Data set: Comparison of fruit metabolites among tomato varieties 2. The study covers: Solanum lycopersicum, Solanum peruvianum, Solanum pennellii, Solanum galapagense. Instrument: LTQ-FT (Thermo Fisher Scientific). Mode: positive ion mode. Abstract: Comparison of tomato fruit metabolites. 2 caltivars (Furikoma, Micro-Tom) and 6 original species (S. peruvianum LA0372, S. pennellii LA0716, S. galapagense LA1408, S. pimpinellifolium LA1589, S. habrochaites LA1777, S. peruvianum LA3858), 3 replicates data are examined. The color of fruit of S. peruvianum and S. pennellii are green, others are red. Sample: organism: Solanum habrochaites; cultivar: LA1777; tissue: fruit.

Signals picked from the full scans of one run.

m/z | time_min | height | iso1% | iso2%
309.999 | 48.37 | 2.6e4 | - | -
810.437 | 48.37 | 8.9e3 | - | -
373.294 | 48.40 | 4.1e4 | - | -
680.484 | 48.40 | 1.4e4 | - | -
308.001 | 48.42 | 2.4e4 | - | -
610.305 | 48.45 | 6.9e3 | - | -
694.498 | 48.48 | 9.9e3 | - | -
609.240 | 48.48 | 8.7e3 | - | -
372.286 | 48.51 | 3.7e4 | - | -
424.363 | 48.51 | 1.6e4 | - | -
540.939 | 48.51 | 1.2e4 | - | -
235.175 | 48.51 | 9.0e3 | - | -
309.998 | 48.54 | 2.6e4 | - | -
249.206 | 48.54 | 1.6e4 | - | -
818.416 | 48.54 | 1.2e4 | - | -
372.298 | 48.54 | 6.4e3 | - | -
759.605 | 48.54 | 6.2e3 | - | -
267.162 | 48.60 | 1.1e4 | - | -
420.275 | 48.62 | 2.0e4 | - | -
376.023 | 48.65 | 6.6e3 | - | -
381.037 | 48.68 | 3.0e4 | - | -
980.572 | 48.68 | 2.9e4 | 68 | -
757.561 | 48.68 | 1.6e4 | - | -
1366.851 | 48.68 | 1.0e4 | - | -
470.358 | 48.68 | 9.8e3 | - | -
1139.618 | 48.68 | 9.5e3 | - | -
236.178 | 48.68 | 9.1e3 | - | -
1140.664 | 48.71 | 5.7e4 | 43 | -
378.040 | 48.71 | 5.6e4 | 17 | -
1271.736 | 48.71 | 2.5e4 | - | -
897.633 | 48.71 | 2.4e4 | - | -
266.233 | 48.71 | 2.3e4 | - | -
1123.644 | 48.71 | 2.0e4 | - | -
1070.861 | 48.71 | 1.5e4 | - | -
663.456 | 48.71 | 1.1e4 | - | -
739.496 | 48.71 | 1.0e4 | - | -
717.432 | 48.71 | 5.6e3 | - | -
744.557 | 48.74 | 1.4e4 | 40 | -
235.175 | 48.74 | 5.1e3 | - | -
610.306 | 48.77 | 9.8e3 | - | -
1123.722 | 48.77 | 9.8e3 | - | -
526.433 | 48.79 | 1.1e4 | - | -
609.312 | 48.79 | 8.0e3 | - | -
898.636 | 48.82 | 1.4e4 | - | -
680.488 | 48.82 | 7.3e3 | - | -
236.185 | 48.94 | 8.1e4 | - | -
1495.736 | 48.94 | 9.6e3 | - | -
235.174 | 48.94 | 5.6e3 | - | -
309.998 | 48.96 | 2.4e4 | - | -
614.487 | 48.96 | 1.7e4 | - | -
1040.488 | 48.96 | 1.2e4 | - | -
258.659 | 48.99 | 1.4e4 | - | -
540.939 | 48.99 | 1.2e4 | - | -
1024.594 | 48.99 | 1.1e4 | - | -
378.020 | 48.99 | 7.5e3 | - | -
416.318 | 49.02 | 1.9e4 | - | -
688.495 | 49.05 | 1.5e4 | - | -
258.660 | 49.05 | 1.4e4 | - | -
1103.710 | 49.05 | 1.1e4 | - | -
700.539 | 49.10 | 2.3e4 | - | -
1101.659 | 49.10 | 7.7e3 | - | -
1253.546 | 49.16 | 9.8e3 | - | -
1123.603 | 49.16 | 7.6e3 | - | -
236.186 | 49.19 | 7.5e3 | - | -
235.175 | 49.19 | 7.0e3 | - | -
1070.861 | 49.19 | 6.9e3 | - | -
738.482 | 49.22 | 2.1e4 | - | -
726.363 | 49.22 | 9.7e3 | - | -
377.046 | 49.22 | 8.7e3 | - | -
570.460 | 49.24 | 2.0e4 | - | -
1495.735 | 49.24 | 1.2e4 | - | -
738.538 | 49.24 | 1.1e4 | - | -
721.456 | 49.27 | 1.2e4 | - | -
526.433 | 49.33 | 2.0e4 | - | -
470.359 | 49.33 | 1.2e4 | - | -
810.385 | 49.33 | 1.1e4 | - | -
1253.539 | 49.36 | 1.4e4 | - | -
1367.850 | 49.36 | 1.2e4 | - | -
658.512 | 49.38 | 1.4e4 | - | -
1040.492 | 49.38 | 7.6e3 | - | -
609.312 | 49.38 | 7.1e3 | - | -
740.518 | 49.41 | 3.9e4 | - | -
738.525 | 49.41 | 1.9e4 | - | -
739.496 | 49.41 | 1.7e4 | - | -
469.348 | 49.41 | 7.6e3 | - | -
750.523 | 49.41 | 5.1e3 | - | -
611.278 | 49.44 | 8.0e3 | - | -
818.919 | 49.47 | 9.7e3 | - | -
308.001 | 49.49 | 2.8e4 | - | -
1366.848 | 49.49 | 1.2e4 | - | -
1139.698 | 49.49 | 9.5e3 | - | -
376.050 | 49.49 | 8.2e3 | - | -
1123.721 | 49.49 | 5.4e3 | - | -
380.040 | 49.52 | 1.0e4 | - | -
811.403 | 49.63 | 8.8e3 | - | -
541.275 | 49.63 | 6.5e3 | - | -
738.492 | 49.66 | 4.2e4 | - | -
309.999 | 49.66 | 2.4e4 | - | -
540.604 | 49.66 | 1.6e4 | - | -
482.407 | 49.66 | 1.3e4 | - | -
1139.618 | 49.66 | 1.2e4 | - | -
235.176 | 49.66 | 8.5e3 | - | -
1101.661 | 49.66 | 8.1e3 | - | -
236.177 | 49.66 | 7.4e3 | - | -
1118.689 | 49.66 | 7.0e3 | - | -
336.327 | 49.69 | 2.5e4 | - | -
1272.743 | 49.69 | 9.9e3 | - | -
438.381 | 49.77 | 1.2e4 | - | -
440.318 | 49.80 | 3.9e4 | 22 | -
738.491 | 49.80 | 3.0e4 | - | -
457.345 | 49.83 | 2.8e4 | - | -
1048.599 | 49.83 | 1.6e4 | - | -
308.001 | 49.86 | 2.6e4 | - | -
756.559 | 49.88 | 3.6e4 | - | -
738.493 | 49.88 | 3.1e4 | - | -
1119.735 | 49.88 | 2.6e4 | - | -
570.460 | 49.88 | 2.1e4 | - | -
398.234 | 49.88 | 1.3e4 | - | -
398.306 | 49.88 | 9.5e3 | - | -
810.939 | 49.88 | 9.4e3 | - | -
308.001 | 49.94 | 3.1e4 | - | -
1120.741 | 50.00 | 9.1e3 | - | -
609.312 | 50.00 | 8.8e3 | - | -
442.333 | 50.03 | 1.3e4 | - | -
610.297 | 50.03 | 1.3e4 | - | -
394.354 | 50.03 | 1.1e4 | - | -
742.525 | 50.03 | 7.1e3 | - | -
744.544 | 50.03 | 6.9e3 | - | -
391.285 | 50.14 | 3.3e4 | - | -
308.001 | 50.14 | 2.9e4 | - | -
382.030 | 50.14 | 1.8e4 | - | -
235.184 | 50.14 | 1.5e4 | - | -
236.187 | 50.14 | 6.8e3 | - | -
999.568 | 50.17 | 1.3e4 | - | -
1101.662 | 50.17 | 1.0e4 | - | -
457.342 | 50.20 | 1.7e4 | - | -
540.604 | 50.20 | 1.6e4 | - | -
1124.645 | 50.20 | 1.1e4 | - | -
470.358 | 50.20 | 1.1e4 | - | -
810.381 | 50.20 | 9.3e3 | - | -
235.176 | 50.20 | 8.8e3 | - | -
380.043 | 50.20 | 8.8e3 | - | -
553.599 | 50.20 | 7.4e3 | - | -
377.047 | 50.23 | 9.6e3 | - | -
391.280 | 50.23 | 6.9e3 | - | -
1048.598 | 50.29 | 4.4e4 | 53 | 23
744.558 | 50.29 | 1.3e4 | - | -
810.939 | 50.29 | 6.8e3 | - | -
457.344 | 50.32 | 4.0e4 | 32 | -
308.001 | 50.32 | 2.8e4 | - | -
266.233 | 50.32 | 1.8e4 | - | -
422.301 | 50.32 | 1.4e4 | - | -
311.995 | 50.40 | 9.0e3 | - | -
540.604 | 50.43 | 1.3e4 | - | -
377.033 | 50.43 | 6.1e3 | - | -
438.381 | 50.46 | 1.4e4 | - | -
249.206 | 50.46 | 1.4e4 | - | -
469.347 | 50.46 | 9.3e3 | - | -
810.887 | 50.46 | 8.9e3 | - | -
236.186 | 50.46 | 6.3e3 | - | -
610.297 | 50.49 | 1.5e4 | - | -
541.283 | 50.52 | 3.0e4 | - | -
541.275 | 50.52 | 7.2e3 | - | -
810.437 | 50.55 | 1.1e4 | - | -
309.998 | 50.58 | 2.7e4 | - | -
759.545 | 50.58 | 8.0e3 | - | -
429.374 | 50.61 | 6.4e4 | 29 | -
540.957 | 50.61 | 7.2e3 | - | -
1102.662 | 50.61 | 5.4e3 | - | -
382.030 | 50.64 | 1.7e4 | - | -
818.916 | 50.64 | 1.4e4 | - | -
394.354 | 50.64 | 1.0e4 | - | -
429.368 | 50.67 | 9.9e3 | - | -
810.382 | 50.70 | 6.3e3 | - | -
447.384 | 50.73 | 1.8e4 | - | -
540.939 | 50.73 | 1.5e4 | - | -
552.500 | 50.73 | 8.9e3 | - | -
237.188 | 50.73 | 7.3e3 | - | -
429.379 | 50.73 | 6.5e3 | - | -
498.396 | 50.76 | 1.2e4 | - | -
818.415 | 50.79 | 1.0e4 | - | -
743.545 | 50.82 | 3.3e4 | - | -
810.437 | 50.82 | 1.1e4 | - | -
376.023 | 50.82 | 1.1e4 | - | -
236.187 | 50.82 | 6.4e3 | - | -
249.206 | 50.88 | 1.3e4 | - | -
515.423 | 50.88 | 1.1e4 | - | -
429.368 | 50.88 | 1.0e4 | - | -
540.622 | 50.91 | 8.3e3 | 76 | -
810.939 | 50.97 | 5.8e3 | - | -
758.555 | 51.03 | 2.7e4 | - | -
266.233 | 51.03 | 1.8e4 | - | -
1253.538 | 51.06 | 1.1e4 | - | -
352.322 | 51.06 | 1.0e4 | - | -
742.543 | 51.09 | 7.6e4 | - | -
1123.720 | 51.09 | 9.2e3 | - | -
811.402 | 51.09 | 8.0e3 | - | -
380.041 | 51.09 | 7.6e3 | - | -
1102.666 | 51.09 | 7.2e3 | - | -
730.542 | 51.12 | 8.3e3 | - | -
